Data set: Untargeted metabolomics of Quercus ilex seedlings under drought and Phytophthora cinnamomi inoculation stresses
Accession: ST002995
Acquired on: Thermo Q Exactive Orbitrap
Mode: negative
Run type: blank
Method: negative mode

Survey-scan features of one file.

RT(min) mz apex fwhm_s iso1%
10.22 248.9732 3.1e5 1 -
10.23 248.9467 2.9e5 6 -
10.23 275.0384 1.6e5 18 -
10.23 210.8838 1.7e5 29 -
10.24 117.9191 2.4e5 132 -
10.24 366.1433 1.7e5 3 -
10.24 241.0720 5.8e5 30 -
10.25 313.2384 1.8e5 2 -
10.25 239.0597 1.8e5 3 -
10.26 112.9895 2.5e6 25 -
10.27 313.1642 7.5e5 6 -
10.27 271.2277 2.2e5 3 -
10.27 369.2428 2.4e5 2 -
10.29 334.9063 3.9e5 147 -
10.29 435.2339 3.1e5 2 -
10.29 279.1634 1.8e5 7 -
10.29 131.9442 1.8e6 2 -
10.29 379.1557 1.6e6 15 22
10.29 98.9391 1.2e6 187 -
10.29 367.2461 7.9e5 2 20
10.29 447.1432 6.7e5 6 25
10.29 761.3900 5.7e5 2 53
10.30 249.1494 7.7e5 2 -
10.30 238.9315 6.4e5 172 -
10.30 118.9265 4.4e5 30 -
10.30 583.1180 1.6e5 10 -
10.31 112.4193 1.2e6 3 -
10.31 313.1744 3.2e5 6 -
10.31 382.9113 1.5e5 51 -
10.31 113.5565 1.3e6 2 -
10.31 191.9461 2.3e5 35 -
10.32 112.4179 8.5e5 6 -
10.32 241.5737 1.9e5 16 -
10.32 145.9415 1.6e5 23 -
10.33 889.3985 2.2e5 2 -
10.33 113.1223 1.6e5 3 -
10.33 401.9252 1.6e5 102 -
10.34 113.5716 1.6e5 3 -
10.35 365.1400 5.9e5 3 -
10.35 112.9931 5.7e5 7 -
10.35 433.1275 2.3e5 3 -
10.35 600.8537 1.7e5 5 -
10.35 193.0601 1.6e5 5 -
10.35 113.5574 6.5e5 3 -
10.35 721.8630 1.6e5 10 -
10.36 112.9821 3.1e6 3 -
10.36 113.5708 2.0e5 18 -
10.36 205.0337 1.6e5 18 -
10.36 269.2122 1.9e5 3 -
10.38 91.0036 2.9e6 4 -
10.38 112.4194 1.5e6 3 -
10.39 113.0024 1.6e5 7 -
10.39 240.9286 2.4e5 39 -
10.39 380.8721 2.0e5 11 -
10.39 271.2278 1.6e5 3 -
10.40 113.1534 1.6e5 6 -
10.41 112.4199 5.6e5 2 -
10.42 333.9379 2.4e5 19 -
10.42 131.9442 1.8e6 3 -
10.42 113.5560 9.7e5 2 -
10.42 248.9736 2.8e5 7 -
10.43 91.0036 2.7e6 2 -
10.44 357.9218 1.6e5 20 -
10.45 396.8905 6.7e5 205 -
10.45 407.2225 5.2e5 2 24
10.47 113.5708 1.8e5 6 -
10.47 131.9442 1.8e6 1 -
10.48 323.9172 1.6e5 8 -
10.48 428.2074 2.9e5 3 -
10.48 755.8566 1.8e5 5 -
10.49 100.9258 2.0e5 35 -
10.50 277.1840 4.5e5 4 -
10.51 248.9467 2.7e5 11 -
10.51 279.1634 2.0e5 4 -
10.52 112.4191 9.0e5 4 -
10.53 131.9442 1.7e6 4 -
10.53 248.9729 3.1e5 4 -
10.54 248.9736 2.6e5 16 -
10.54 113.5553 9.5e5 1 -
10.54 112.4200 9.2e5 1 -
10.54 455.1419 4.0e5 17 -
10.54 591.1167 2.7e5 11 -
10.54 197.0273 2.7e5 15 -
10.55 102.9319 1.1e6 142 -
10.55 659.1041 2.0e5 13 -
10.56 113.5570 1.0e6 1 -
10.56 271.2278 4.3e5 2 -
10.56 513.1306 3.1e5 12 -
10.56 377.1612 1.0e6 3 17
10.56 665.1209 4.3e5 12 -
10.56 445.1437 4.2e5 13 -
10.57 581.1184 2.2e5 12 -
10.57 733.1079 2.2e5 17 -
10.57 239.0596 1.5e5 3 -
10.58 327.9798 1.7e5 9 -
10.59 91.0036 3.2e6 1 -
10.60 436.8767 2.4e5 37 -
10.61 113.5565 1.3e6 7 -
10.61 112.4187 1.3e6 4 -
10.61 322.4250 1.8e5 10 -
